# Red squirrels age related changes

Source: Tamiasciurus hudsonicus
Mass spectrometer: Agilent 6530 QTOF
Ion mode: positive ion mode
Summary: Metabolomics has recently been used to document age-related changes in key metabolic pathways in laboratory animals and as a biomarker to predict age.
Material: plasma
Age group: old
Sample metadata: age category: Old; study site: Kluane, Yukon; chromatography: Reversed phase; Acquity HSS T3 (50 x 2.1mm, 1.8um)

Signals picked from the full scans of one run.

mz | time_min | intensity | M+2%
143.959 | 24.02 | 3.9e4 | -
824.580 | 24.03 | 5.6e4 | -
778.538 | 24.05 | 1.8e5 | -
779.540 | 24.05 | 8.2e4 | -
397.755 | 24.05 | 3.5e4 | -
756.557 | 24.06 | 5.0e5 | 13
703.577 | 24.10 | 1.4e6 | 11
722.546 | 24.11 | 2.7e4 | -
725.559 | 24.12 | 2.1e5 | 11
371.265 | 24.12 | 5.7e4 | -
802.568 | 24.13 | 2.9e4 | -
828.558 | 24.17 | 1.1e5 | 18
806.572 | 24.17 | 2.6e5 | 14
744.555 | 24.19 | 7.4e4 | 13
782.571 | 24.22 | 8.8e5 | 13
756.556 | 24.22 | 3.4e5 | 12
778.537 | 24.22 | 7.4e4 | -
804.553 | 24.22 | 2.1e5 | -
729.591 | 24.24 | 1.1e5 | 11
125.986 | 24.28 | 5.5e4 | -
184.985 | 24.28 | 3.4e4 | -
732.555 | 24.29 | 1.2e5 | 12
754.537 | 24.29 | 5.5e4 | -
733.556 | 24.29 | 5.3e4 | 6
168.982 | 24.29 | 3.0e4 | -
705.591 | 24.32 | 2.1e5 | 10
727.572 | 24.32 | 6.2e4 | -
770.569 | 24.32 | 2.8e4 | 21
806.571 | 24.35 | 2.6e5 | -
828.556 | 24.35 | 1.0e5 | -
717.593 | 24.37 | 1.2e5 | 11
739.575 | 24.37 | 3.5e4 | 16
808.583 | 24.38 | 6.0e4 | -
410.763 | 24.39 | 4.2e4 | -
804.555 | 24.40 | 2.4e5 | -
782.572 | 24.41 | 1.2e6 | 14
758.572 | 24.49 | 1.6e6 | 13
780.554 | 24.51 | 2.6e5 | -
398.763 | 24.52 | 4.3e4 | -
830.567 | 24.54 | 1.2e5 | 17
808.586 | 24.55 | 5.5e5 | 14
784.587 | 24.61 | 1.5e6 | 14
411.770 | 24.63 | 4.0e4 | -
125.986 | 24.65 | 3.1e4 | -
731.609 | 24.68 | 5.0e5 | 11
753.590 | 24.69 | 1.2e5 | 13
808.586 | 24.70 | 4.8e5 | -
806.569 | 24.71 | 3.8e5 | -
369.353 | 24.71 | 2.2e5 | 4
830.569 | 24.71 | 1.2e5 | -
766.574 | 24.71 | 6.0e4 | -
834.601 | 24.72 | 1.0e5 | 14
818.569 | 24.72 | 9.5e4 | 21
768.589 | 24.72 | 4.5e4 | 15
796.587 | 24.73 | 3.4e5 | 15
756.555 | 24.73 | 8.4e4 | -
734.572 | 24.74 | 2.5e5 | 12
810.602 | 24.77 | 1.7e5 | 14
772.587 | 24.78 | 4.9e5 | 13
832.583 | 24.78 | 4.7e4 | -
794.569 | 24.79 | 1.4e5 | -
784.587 | 24.82 | 5.4e5 | 13
806.569 | 24.82 | 1.5e5 | -
125.986 | 24.83 | 4.1e4 | -
411.770 | 24.83 | 2.9e4 | -
768.591 | 24.84 | 6.2e4 | 12
757.623 | 24.86 | 6.9e4 | 14
744.591 | 24.88 | 4.3e4 | -
760.586 | 24.91 | 1.5e6 | 13
782.568 | 24.93 | 2.7e5 | -
399.769 | 24.94 | 4.7e4 | -
143.959 | 24.97 | 2.9e4 | -
816.586 | 24.98 | 4.2e4 | 18
834.601 | 24.99 | 2.4e5 | 18
835.603 | 24.99 | 1.3e5 | 9
794.606 | 24.99 | 1.2e5 | 15
856.583 | 24.99 | 8.3e4 | 20
125.986 | 25.00 | 4.7e4 | -
745.621 | 25.02 | 5.4e4 | 13
808.583 | 25.03 | 1.5e5 | -
770.606 | 25.03 | 5.1e4 | 17
412.778 | 25.03 | 2.6e4 | -
832.585 | 25.06 | 1.3e5 | -
810.603 | 25.07 | 1.2e6 | 15
786.602 | 25.19 | 1.5e6 | 14
810.599 | 25.22 | 1.2e5 | -
808.584 | 25.22 | 2.5e5 | -
412.777 | 25.23 | 4.6e4 | -
836.615 | 25.24 | 5.2e4 | 22
774.602 | 25.29 | 1.2e5 | 13
796.590 | 25.30 | 4.5e4 | 16
770.606 | 25.35 | 3.2e4 | 18
143.959 | 25.36 | 4.0e4 | -
824.615 | 25.37 | 3.0e4 | -
768.588 | 25.39 | 3.3e4 | -
746.607 | 25.40 | 8.7e4 | 13
425.786 | 25.42 | 3.1e4 | -
781.621 | 25.42 | 4.8e4 | 14
759.640 | 25.43 | 2.6e5 | 12
812.619 | 25.44 | 5.9e5 | 15
836.614 | 25.47 | 9.7e4 | -
834.600 | 25.50 | 2.0e5 | -
639.497 | 25.51 | 4.1e4 | 10
824.617 | 25.52 | 4.8e4 | 18
762.602 | 25.54 | 1.1e5 | 13
685.437 | 25.54 | 2.9e4 | 12
784.584 | 25.55 | 4.6e4 | -
800.618 | 25.60 | 1.5e5 | 14
822.602 | 25.61 | 7.9e4 | -
168.982 | 25.64 | 3.1e4 | -
818.604 | 25.67 | 7.0e4 | -
796.623 | 25.67 | 1.4e5 | 15
785.654 | 25.70 | 3.1e4 | -
413.785 | 25.71 | 4.3e4 | -
810.600 | 25.72 | 2.5e5 | -
788.618 | 25.74 | 1.1e6 | 14
772.623 | 25.75 | 1.5e5 | 13
794.604 | 25.77 | 3.3e4 | -
730.574 | 25.79 | 2.9e4 | 13
811.650 | 25.82 | 1.3e5 | 12
833.651 | 25.84 | 3.7e4 | 21
184.986 | 25.92 | 3.5e4 | -
773.651 | 25.94 | 5.1e4 | 13
615.497 | 25.96 | 1.3e5 | 8
84.960 | 25.97 | 3.1e4 | -
836.616 | 25.99 | 1.0e5 | -
814.634 | 26.00 | 1.8e5 | 14
838.630 | 26.03 | 4.0e4 | 12
836.857 | 26.11 | 5.7e4 | -
814.866 | 26.12 | 1.1e5 | 14
920.014 | 26.17 | 3.3e4 | -
641.684 | 26.22 | 6.7e5 | 10
636.725 | 26.22 | 5.1e4 | 11
601.675 | 26.23 | 4.6e4 | 16
799.899 | 26.25 | 2.9e4 | 16
168.995 | 26.34 | 3.4e4 | -
901.999 | 26.38 | 3.7e4 | -
882.028 | 26.39 | 4.8e4 | -
143.965 | 26.40 | 4.0e4 | -
185.003 | 26.43 | 3.4e4 | -
796.882 | 26.48 | 2.9e4 | 19
774.888 | 26.48 | 4.7e4 | 14
809.919 | 26.49 | 1.3e5 | 14
787.928 | 26.50 | 2.4e5 | 14
790.894 | 26.61 | 2.7e4 | 14
813.952 | 26.63 | 1.9e5 | 15
835.944 | 26.63 | 9.3e4 | 16
902.004 | 26.78 | 3.9e4 | -
617.679 | 26.78 | 1.5e5 | 9
795.881 | 26.79 | 3.0e4 | -
816.888 | 26.83 | 3.6e4 | -
721.776 | 26.91 | 4.0e4 | 15
882.024 | 26.99 | 7.3e4 | -
920.017 | 27.02 | 3.0e4 | -
84.952 | 27.03 | 3.4e4 | -
643.707 | 27.10 | 3.5e5 | 10
603.698 | 27.11 | 3.5e4 | 11
721.783 | 27.13 | 2.6e4 | 15
801.927 | 27.17 | 1.3e5 | 14
823.918 | 27.18 | 4.8e4 | -
823.668 | 27.18 | 4.6e4 | 18
184.986 | 27.22 | 3.3e4 | -
168.983 | 27.23 | 3.2e4 | -
882.762 | 27.31 | 4.8e4 | -
881.759 | 27.38 | 8.0e4 | -
143.959 | 27.43 | 3.9e4 | -
842.666 | 27.45 | 2.8e4 | 21
669.554 | 27.56 | 2.8e4 | -
644.597 | 27.60 | 3.6e4 | 12
84.960 | 27.76 | 3.7e4 | -
815.702 | 27.98 | 1.2e5 | 15
837.683 | 27.98 | 6.4e4 | 17
143.965 | 28.08 | 3.6e4 | -
715.717 | 28.12 | 2.6e4 | -
882.006 | 28.13 | 4.2e4 | -
185.001 | 28.16 | 3.1e4 | -
168.994 | 28.19 | 3.0e4 | -
84.953 | 28.30 | 3.7e4 | -
903.999 | 28.33 | 6.5e4 | -
143.959 | 28.36 | 3.5e4 | -
881.758 | 28.36 | 3.3e4 | -
168.983 | 28.36 | 3.0e4 | -
184.986 | 28.37 | 3.0e4 | -
903.745 | 28.41 | 6.9e4 | -
904.749 | 28.44 | 4.4e4 | -
645.545 | 28.44 | 5.6e4 | 11
84.960 | 28.67 | 3.8e4 | -
905.008 | 28.72 | 3.6e4 | -
84.953 | 28.77 | 3.9e4 | -
735.790 | 28.77 | 3.2e4 | 16
143.965 | 28.78 | 3.3e4 | -
185.001 | 28.78 | 2.9e4 | -
933.988 | 28.86 | 3.3e4 | -
917.982 | 29.29 | 3.2e4 | -
908.017 | 29.30 | 3.1e4 | -
906.015 | 29.36 | 1.3e5 | -
703.750 | 29.49 | 6.5e4 | 13
906.766 | 29.59 | 6.5e4 | -
672.630 | 29.60 | 4.5e4 | 13
84.960 | 29.64 | 3.8e4 | -
143.959 | 29.64 | 3.1e4 | -
933.723 | 29.67 | 3.2e4 | -
184.985 | 29.67 | 2.8e4 | -
907.019 | 29.70 | 6.6e4 | -
